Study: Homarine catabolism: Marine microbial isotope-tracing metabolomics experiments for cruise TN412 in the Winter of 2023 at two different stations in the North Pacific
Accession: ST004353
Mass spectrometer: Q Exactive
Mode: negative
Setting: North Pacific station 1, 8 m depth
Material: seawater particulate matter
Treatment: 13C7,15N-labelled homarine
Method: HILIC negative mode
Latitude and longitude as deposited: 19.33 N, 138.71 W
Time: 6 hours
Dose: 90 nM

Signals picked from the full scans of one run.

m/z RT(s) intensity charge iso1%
136.051 622 4.5e4 - -
332.916 622 4.3e4 - -
280.059 622 4.0e4 - -
286.912 623 5.8e4 - -
225.026 623 5.3e4 - -
79.956 623 4.3e4 - -
331.919 623 3.6e4 - -
238.128 623 3.1e4 - -
361.975 623 2.4e4 - -
107.035 623 1.4e5 - -
145.051 623 7.4e4 - -
148.051 623 5.3e4 - -
133.051 623 5.2e4 - -
81.045 623 3.9e4 - -
121.943 623 3.8e4 - -
209.934 623 3.6e4 - -
157.907 623 3.2e4 - -
128.034 623 2.6e4 - -
166.036 624 1.1e5 - -
407.902 624 5.7e4 - -
83.024 625 2.2e5 - -
61.115 625 1.4e5 - -
95.975 625 1.0e5 - -
140.872 625 9.6e4 - -
312.909 625 7.5e4 - -
68.013 625 6.6e4 - -
111.019 625 3.5e4 - -
154.880 625 2.9e4 - -
330.919 626 1.1e5 - -
132.029 626 5.7e4 - -
155.910 626 4.2e4 - -
156.990 626 4.0e4 - -
258.921 626 3.7e4 - -
206.983 626 3.0e4 - -
136.862 626 3.0e4 - -
123.988 626 2.2e4 - -
406.903 627 2.0e5 - -
154.993 627 1.2e5 - -
110.898 627 9.4e4 - -
128.998 627 7.7e4 - -
304.016 627 7.1e4 - -
167.091 627 5.6e4 - -
130.956 627 5.0e4 - -
204.986 627 4.6e4 - -
232.925 627 4.2e4 - -
329.923 627 3.3e4 - -
363.972 627 3.1e4 - -
74.024 627 2.4e4 - -
146.866 628 2.3e5 - -
136.891 628 2.1e5 - -
96.921 628 1.9e5 - -
196.065 628 1.7e5 - -
169.098 628 1.4e5 - -
137.891 628 3.8e4 - -
288.909 628 3.1e4 - -
99.019 628 2.5e4 - -
248.054 629 2.1e5 1 13
108.901 629 1.2e5 - -
150.886 629 5.8e4 - -
223.029 629 4.2e4 - -
165.091 629 3.9e4 - -
314.906 629 3.6e4 - -
205.074 629 3.0e4 - -
130.888 630 1.6e5 1 14
96.959 630 5.5e4 - -
347.891 630 2.7e4 - -
148.025 630 2.2e4 - -
135.894 631 7.4e4 - -
179.034 631 4.3e4 - -
127.050 631 4.1e4 - -
138.032 631 3.3e4 - -
215.009 631 2.1e4 - -
275.078 631 2.1e4 - -
144.869 632 2.5e5 - -
148.863 632 8.4e4 - -
152.883 632 5.8e4 - -
61.027 632 5.4e4 - -
105.018 632 4.3e4 - -
256.236 633 3.6e4 - -
226.933 633 2.2e4 - -
143.045 634 4.9e4 - -
159.066 634 3.0e4 - -
114.019 634 2.1e4 - -
109.040 634 9.3e4 - -
132.056 634 6.9e4 - -
92.024 634 6.6e4 - -
91.029 634 6.3e4 - -
82.029 634 3.4e4 - -
95.024 634 2.9e4 - -
155.011 635 1.0e5 - -
214.080 636 9.4e4 - -
149.045 636 4.5e4 - -
198.954 637 3.9e4 - -
61.004 637 3.3e4 - -
129.892 637 2.4e4 - -
162.838 637 1.9e4 - -
348.888 638 7.5e4 - -
137.035 638 2.0e4 - -
346.891 639 1.7e5 - -
123.948 639 2.6e4 - -
328.169 639 1.9e4 - -
114.935 640 1.9e4 - -
168.049 641 2.3e4 - -
211.280 642 1.8e4 - -
187.061 643 3.9e4 - -
284.268 643 2.6e4 - -
61.003 644 5.9e4 - -
112.984 645 8.1e4 - -
214.081 646 7.6e4 - -
122.035 646 3.0e4 - -
160.841 646 2.3e4 - -
96.984 646 1.4e4 - -
121.051 647 2.4e4 - -
171.066 647 2.0e4 - -
99.008 647 1.8e4 - -
195.810 647 1.5e4 - -
132.056 648 6.4e4 - -
145.051 648 4.8e4 - -
181.071 648 4.4e4 - -
148.051 648 3.6e4 - -
118.040 648 3.0e4 - -
171.019 648 2.8e4 - -
163.062 648 2.6e4 - -
838.004 648 2.0e4 - -
249.057 648 1.5e4 - -
152.034 648 1.3e4 - -
289.070 649 9.2e4 - -
226.931 649 1.5e4 - -
123.948 649 3.3e4 - -
291.067 649 3.2e4 - -
99.925 649 2.1e4 - -
137.023 649 1.8e4 - -
61.027 650 3.1e4 - -
268.914 652 3.5e4 - -
197.807 652 2.3e4 - -
135.970 652 1.7e4 - -
128.034 653 1.5e4 - -
217.048 654 1.6e5 - -
219.045 654 6.3e4 - -
108.936 654 1.9e4 - -
61.005 655 2.5e4 - -
162.838 655 1.5e4 - -
140.071 655 1.5e4 - -
83.024 656 2.4e5 - -
109.040 656 9.4e4 - -
107.035 656 8.2e4 - -
132.056 656 6.1e4 - -
145.051 656 6.1e4 - -
68.013 656 4.9e4 - -
136.051 656 4.1e4 - -
122.035 656 3.9e4 - -
120.056 656 3.8e4 - -
134.035 656 3.7e4 - -
130.040 656 3.7e4 - -
148.051 656 3.5e4 - -
69.008 656 3.3e4 - -
121.051 656 2.7e4 - -
86.024 656 2.7e4 - -
111.019 656 2.7e4 - -
207.030 656 1.9e4 - -
161.045 656 1.6e4 - -
112.984 657 2.2e5 - -
61.036 657 2.2e4 - -
287.880 657 1.6e4 - -
96.008 657 1.5e4 - -
110.024 657 1.4e4 - -
118.040 658 1.6e4 - -
137.023 658 1.5e4 - -
89.023 659 1.4e5 - -
327.120 659 4.0e4 - -
171.066 659 2.2e4 - -
137.035 659 1.4e4 - -
127.039 659 1.3e4 - -
154.017 660 1.3e5 - -
144.991 660 2.6e4 - -
94.994 660 2.0e4 - -
87.008 661 1.7e5 - -
148.112 662 1.8e4 - -
88.003 663 2.0e5 - -
78.918 663 2.0e5 - -
167.020 663 1.7e5 - -
68.995 663 7.2e4 - -
114.019 663 2.0e4 - -
191.056 664 7.1e4 - -
233.155 664 1.1e4 - -
93.018 664 1.1e4 - -
217.072 664 1.1e4 - -
135.029 665 2.3e5 - -
149.045 665 4.3e4 - -
157.010 665 3.8e4 - -
110.925 665 1.1e4 - -
78.958 665 9.2e3 - -
730.004 666 2.4e4 - -
697.330 666 1.7e4 - -
172.957 666 1.3e4 - -
201.076 666 1.0e4 - -
245.043 667 2.1e5 1 8
210.932 667 1.7e4 - -
95.024 667 1.5e4 - -
212.017 667 1.4e4 - -
132.921 668 2.1e4 - -
134.897 668 1.5e4 - -
118.991 668 1.3e4 - -
165.078 669 2.5e4 - -
166.075 669 2.0e4 - -
199.004 669 1.6e4 - -
78.918 670 1.8e5 - -
167.078 670 5.0e4 - -
172.007 670 3.1e4 - -
173.081 670 3.1e4 - -
148.890 670 2.6e4 - -
513.996 670 1.9e4 - -
160.061 670 1.8e4 - -
172.925 670 1.4e4 - -
488.493 670 1.4e4 - -
93.020 670 1.1e4 - -
80.916 671 2.3e5 - -
288.877 671 8.0e4 - -
203.056 671 5.2e4 - -
409.986 671 3.3e4 - -
210.899 671 2.9e4 - -
694.002 671 2.3e4 - -
383.485 671 2.3e4 - -
277.093 671 2.0e4 - -
143.034 671 1.4e4 - -
118.022 671 1.1e4 - -
193.979 672 1.9e5 - -
144.969 672 9.0e4 - -
112.998 672 6.1e4 - -
695.999 672 3.6e4 - -
694.668 672 2.9e4 - -
290.874 672 1.8e4 - -
436.488 672 1.7e4 - -
569.994 672 1.3e4 - -
462.990 673 3.7e4 - -
327.486 673 2.9e4 - -
357.982 673 2.4e4 - -
836.675 673 1.9e4 3 126
78.918 674 1.9e5 - -
72.992 674 5.4e4 - -
250.049 674 5.0e4 - -
464.987 674 3.7e4 - -
461.991 674 2.7e4 - -
407.989 674 2.0e4 - -
252.973 674 1.8e4 - -
195.976 675 2.4e5 - -
112.985 675 2.0e5 - -
117.018 675 1.7e5 - -
125.945 675 6.0e4 - -
303.980 675 5.1e4 - -
355.985 675 4.7e4 - -
199.970 675 2.8e4 - -
353.987 675 2.3e4 - -
411.983 675 1.4e4 - -
286.880 676 1.1e5 - -
63.991 676 7.0e4 - -
123.948 676 6.5e4 - -
328.485 676 5.8e4 - -
106.922 676 5.5e4 - -
301.983 676 4.8e4 - -
515.993 676 4.8e4 - -
695.334 676 4.5e4 - -
208.902 676 4.4e4 - -
108.919 676 4.4e4 - -
356.983 676 4.3e4 - -
836.009 676 4.2e4 - -
463.988 676 3.3e4 - -
246.982 676 3.1e4 - -
299.986 676 3.1e4 - -
91.966 676 2.9e4 - -
331.480 676 2.8e4 - -
226.868 676 2.5e4 - -
491.488 676 2.3e4 - -
838.672 676 2.2e4 - -
498.325 676 2.0e4 - -
499.656 676 2.0e4 - -
623.997 676 2.0e4 - -
382.486 676 2.0e4 - -
249.055 676 1.8e4 - -
89.969 677 1.7e5 - -
197.973 677 1.1e5 - -
329.483 677 5.2e4 - -
354.986 677 4.6e4 - -
330.482 677 4.5e4 - -
838.006 677 4.2e4 - -
62.984 677 3.9e4 - -
250.976 677 3.8e4 - -
179.056 677 3.6e4 - -
840.004 677 3.4e4 - -
130.924 677 3.0e4 - -
622.998 677 3.0e4 - -
490.490 677 2.6e4 - -
598.493 677 2.6e4 - -
460.993 677 2.5e4 - -
305.977 677 2.4e4 - -
110.916 677 2.1e4 - -
408.988 677 2.0e4 - -
186.003 677 2.0e4 - -
693.337 677 2.0e4 - -
332.478 677 1.5e4 - -
167.012 677 1.4e4 - -
595.498 677 1.3e4 - -
466.984 677 1.3e4 - -
445.323 677 1.0e4 - -
185.010 678 2.9e4 - -
228.866 678 2.6e4 - -
286.107 678 2.0e4 - -
696.665 678 1.8e4 - -
180.989 678 1.4e4 - -
99.969 679 3.1e4 - -
127.942 679 2.6e4 - -
194.804 679 2.2e4 - -
103.003 680 3.6e4 - -
130.050 680 2.8e4 - -
244.985 680 1.7e4 - -
102.019 681 2.9e4 - -
198.023 681 2.1e4 - -
105.018 681 1.8e4 - -
100.970 682 2.2e4 - -
346.891 682 1.2e5 - -
348.889 682 5.4e4 - -
179.093 683 2.4e5 - -
148.863 683 2.3e5 - -
96.921 683 2.2e5 - -
118.050 683 2.1e5 - -
174.077 683 1.5e5 - -
128.998 683 1.4e5 - -
108.901 683 1.4e5 - -
406.903 683 1.2e5 - -
169.098 683 9.1e4 - -
110.898 683 8.3e4 - -
132.867 683 7.8e4 - -
135.894 683 7.8e4 - -
377.086 683 5.8e4 - -
74.024 683 5.1e4 - -
163.043 683 3.5e4 - -
119.034 683 2.5e4 - -
78.918 684 2.4e5 - -
210.932 684 2.2e5 - -
88.987 684 1.6e5 - -
237.124 684 1.4e5 - -
126.903 684 1.3e5 - -
217.030 684 1.2e5 - -
155.910 684 1.1e5 - -
85.028 684 1.1e5 - -
157.907 684 1.0e5 - -
150.886 684 1.0e5 - -
128.900 684 8.3e4 - -
162.842 684 8.1e4 - -
197.808 684 5.3e4 - -
61.026 684 4.0e4 - -
132.899 684 3.7e4 - -
137.891 684 3.7e4 - -
187.061 684 3.5e4 - -
232.925 684 3.3e4 - -
159.066 684 2.5e4 - -
117.091 685 9.1e4 - -
74.991 685 3.7e4 - -
328.169 685 3.7e4 - -
116.034 685 3.3e4 - -
242.104 685 3.0e4 - -
157.050 685 2.9e4 - -
228.070 685 2.8e4 - -
103.039 685 2.8e4 - -
123.995 685 1.9e4 - -
91.021 686 1.8e5 - -
119.946 686 9.1e4 - -
74.961 686 8.6e4 - -
108.936 686 5.3e4 - -
131.034 686 4.7e4 - -
76.958 686 3.4e4 - -
83.024 687 1.7e5 - -
115.039 687 1.1e5 - -
107.035 687 9.7e4 - -
224.013 688 6.2e4 - -
180.926 688 5.6e4 - -
174.909 688 4.7e4 - -
74.992 689 6.1e4 - -
143.070 689 4.5e4 - -
113.023 689 3.5e4 - -
244.906 690 2.0e4 - -
243.099 691 7.8e4 - -
180.958 691 3.3e4 - -
284.268 691 3.2e4 - -
173.045 691 2.8e4 - -
272.019 691 2.8e4 - -
123.901 692 5.0e4 - -
116.959 692 3.3e4 - -
91.021 693 1.8e5 - -
61.017 693 7.4e4 - -
346.872 693 4.5e4 - -
151.039 693 4.2e4 - -
199.170 693 3.7e4 - -
146.965 693 3.4e4 - -
206.046 694 5.4e4 - -
166.957 694 5.3e4 - -
171.138 694 4.1e4 - -
135.970 694 3.4e4 - -
228.932 695 6.0e4 - -
328.925 695 4.4e4 - -
